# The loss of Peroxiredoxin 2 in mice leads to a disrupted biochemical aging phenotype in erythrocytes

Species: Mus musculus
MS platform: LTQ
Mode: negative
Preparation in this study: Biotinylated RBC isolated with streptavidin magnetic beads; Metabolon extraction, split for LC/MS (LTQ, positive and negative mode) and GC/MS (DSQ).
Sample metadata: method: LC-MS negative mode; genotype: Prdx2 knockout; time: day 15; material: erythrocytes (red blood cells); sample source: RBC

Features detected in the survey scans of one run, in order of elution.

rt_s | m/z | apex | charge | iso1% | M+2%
3 | 300.9 | 1.4e3 | - | - | -
8 | 244.3 | 1.5e3 | - | - | -
10 | 228.4 | 2.1e3 | - | - | -
23 | 300.9 | 1.4e3 | - | - | -
26 | 244.7 | 1.5e3 | - | - | -
27 | 328.9 | 1.4e3 | - | - | -
28 | 228.3 | 2.0e3 | - | - | -
30 | 194.9 | 4.7e3 | - | - | -
31 | 117.1 | 1.1e4 | - | - | -
31 | 295.1 | 1.4e3 | - | - | -
32 | 286.9 | 3.6e3 | - | - | -
32 | 442.9 | 1.5e3 | - | - | -
33 | 805.2 | 3.2e3 | - | - | -
33 | 342.9 | 2.6e3 | - | - | -
33 | 339.0 | 1.4e4 | 1 | 14 | -
33 | 796.5 | 2.9e3 | - | - | -
33 | 604.7 | 2.2e3 | 1 | 24 | -
33 | 572.9 | 1.5e3 | 1 | 30 | -
33 | 590.6 | 1.4e3 | - | - | -
33 | 309.0 | 4.4e3 | 1 | 16 | -
33 | 154.1 | 3.8e3 | - | - | -
33 | 422.1 | 1.4e3 | - | - | -
34 | 450.8 | 1.3e4 | - | - | -
34 | 191.1 | 1.2e4 | - | - | -
34 | 284.9 | 8.6e3 | 1 | 20 | -
34 | 291.0 | 7.8e3 | - | - | -
34 | 464.0 | 4.6e3 | - | - | -
34 | 432.9 | 2.8e3 | - | - | -
34 | 324.9 | 2.1e3 | 1 | 26 | -
34 | 522.0 | 6.2e3 | - | - | -
34 | 370.9 | 3.9e3 | - | - | -
34 | 275.0 | 2.2e3 | - | - | -
34 | 377.0 | 2.0e3 | - | - | -
34 | 579.1 | 1.9e3 | - | - | -
35 | 288.0 | 1.8e3 | - | - | -
35 | 338.1 | 1.2e4 | - | - | -
35 | 460.7 | 1.0e4 | - | - | -
35 | 169.0 | 9.2e3 | - | - | -
35 | 534.7 | 1.4e3 | - | - | -
36 | 451.7 | 6.0e3 | - | - | -
36 | 380.7 | 5.9e3 | - | - | -
36 | 358.2 | 4.7e3 | - | - | -
36 | 558.5 | 4.0e3 | - | - | -
36 | 436.9 | 3.7e3 | - | - | -
36 | 549.7 | 3.6e3 | - | - | -
36 | 647.7 | 2.8e3 | - | - | -
36 | 588.3 | 2.5e3 | - | - | -
36 | 454.1 | 2.1e3 | - | - | -
36 | 240.3 | 1.7e3 | - | - | -
36 | 103.1 | 1.2e4 | - | - | -
36 | 386.9 | 1.1e4 | - | - | -
36 | 484.8 | 9.5e3 | - | - | -
36 | 684.0 | 9.3e3 | - | - | -
36 | 259.1 | 9.2e3 | - | - | -
36 | 294.9 | 8.8e3 | - | - | -
36 | 582.6 | 8.0e3 | - | - | -
36 | 562.4 | 6.1e3 | - | - | -
36 | 435.8 | 5.5e3 | - | - | -
36 | 500.7 | 4.8e3 | - | - | -
36 | 782.2 | 4.0e3 | - | - | -
36 | 120.3 | 3.9e3 | - | - | -
36 | 552.7 | 3.9e3 | - | - | -
36 | 404.7 | 3.7e3 | - | - | -
36 | 680.7 | 3.5e3 | - | - | -
36 | 455.9 | 3.4e3 | - | - | -
36 | 297.1 | 3.1e3 | - | - | -
36 | 486.7 | 3.0e3 | - | - | -
36 | 686.4 | 2.9e3 | - | - | -
36 | 729.7 | 2.7e3 | - | - | -
36 | 647.1 | 2.4e3 | - | - | -
36 | 823.5 | 2.3e3 | - | - | -
36 | 643.9 | 1.7e3 | - | - | -
36 | 480.1 | 1.7e3 | - | - | -
36 | 526.5 | 1.7e3 | - | - | -
36 | 504.7 | 1.6e3 | - | - | -
36 | 921.5 | 1.4e3 | - | - | -
37 | 334.0 | 1.5e4 | 1 | 35 | -
37 | 684.5 | 1.3e4 | - | - | -
37 | 269.0 | 1.2e4 | - | - | -
37 | 603.7 | 9.9e3 | - | - | -
37 | 366.9 | 9.7e3 | - | - | -
37 | 431.9 | 7.3e3 | - | - | -
37 | 529.8 | 7.2e3 | - | - | -
37 | 252.6 | 6.6e3 | - | - | -
37 | 701.7 | 6.2e3 | - | - | -
37 | 454.8 | 5.9e3 | - | - | -
37 | 484.2 | 3.9e3 | - | - | -
37 | 588.5 | 3.7e3 | - | - | -
37 | 725.4 | 3.5e3 | - | - | -
37 | 637.6 | 3.4e3 | - | - | -
37 | 502.5 | 3.4e3 | - | - | -
37 | 790.9 | 3.1e3 | 1 | 15 | -
37 | 220.7 | 3.0e3 | - | - | -
37 | 698.3 | 1.9e3 | - | - | -
37 | 261.1 | 1.9e3 | - | - | -
37 | 206.0 | 1.9e3 | - | - | -
37 | 778.3 | 1.7e3 | - | - | -
37 | 631.8 | 1.3e3 | - | - | -
37 | 366.7 | 1.3e4 | - | - | -
37 | 506.1 | 1.1e4 | 1 | 14 | -
